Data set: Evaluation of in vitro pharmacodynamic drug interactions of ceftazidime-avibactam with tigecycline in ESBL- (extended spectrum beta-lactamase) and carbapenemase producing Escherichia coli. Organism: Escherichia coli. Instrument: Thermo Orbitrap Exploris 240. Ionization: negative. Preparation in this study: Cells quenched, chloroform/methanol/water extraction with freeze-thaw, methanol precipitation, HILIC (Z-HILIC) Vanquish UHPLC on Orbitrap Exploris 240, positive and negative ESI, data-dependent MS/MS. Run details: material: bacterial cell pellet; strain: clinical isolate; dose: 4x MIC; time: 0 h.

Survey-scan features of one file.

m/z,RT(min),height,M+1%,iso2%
253.2175,1.91,6.8e5,18,3
232.9249,1.91,1.3e5,-,-
405.2362,1.92,4.1e5,-,-
141.0171,1.93,1.2e6,-,-
378.2172,1.93,6.1e5,-,-
342.2403,1.94,9.3e5,19,3
182.9218,1.94,1.0e5,-,-
210.9318,1.94,8.8e4,-,-
380.2143,1.95,1.8e5,18,-
329.1529,1.95,1.4e5,21,-
61.0181,1.96,2.1e6,-,-
73.0296,1.96,1.9e6,-,-
378.1622,1.96,1.4e5,24,-
379.2207,1.96,9.7e4,-,-
406.2397,1.96,8.1e4,-,-
174.8294,1.96,7.9e4,-,-
208.9348,1.97,2.0e5,-,-
286.9121,1.99,9.6e4,-,-
203.9397,2.02,2.2e5,-,-
107.0445,2.02,2.2e5,-,-
194.9739,2.02,1.7e5,-,-
186.0788,2.02,1.7e5,-,-
157.0522,2.02,1.5e5,-,-
133.0522,2.02,1.5e5,-,-
163.0628,2.02,1.5e5,-,-
159.0679,2.02,1.4e5,-,-
118.0412,2.02,1.4e5,-,-
131.0364,2.02,1.1e5,-,-
136.0518,2.02,1.0e5,-,-
205.0733,2.02,8.7e4,-,-
172.0631,2.02,8.3e4,-,-
122.0362,2.02,8.2e4,-,-
175.0628,2.02,8.0e4,-,-
205.9376,2.03,8.2e4,-,-
61.0182,2.04,2.1e6,-,-
167.8369,2.04,1.1e6,-,-
338.1613,2.04,8.7e4,-,-
171.8320,2.05,4.2e5,-,-
196.8531,2.05,9.4e4,-,-
182.9216,2.05,9.2e4,-,-
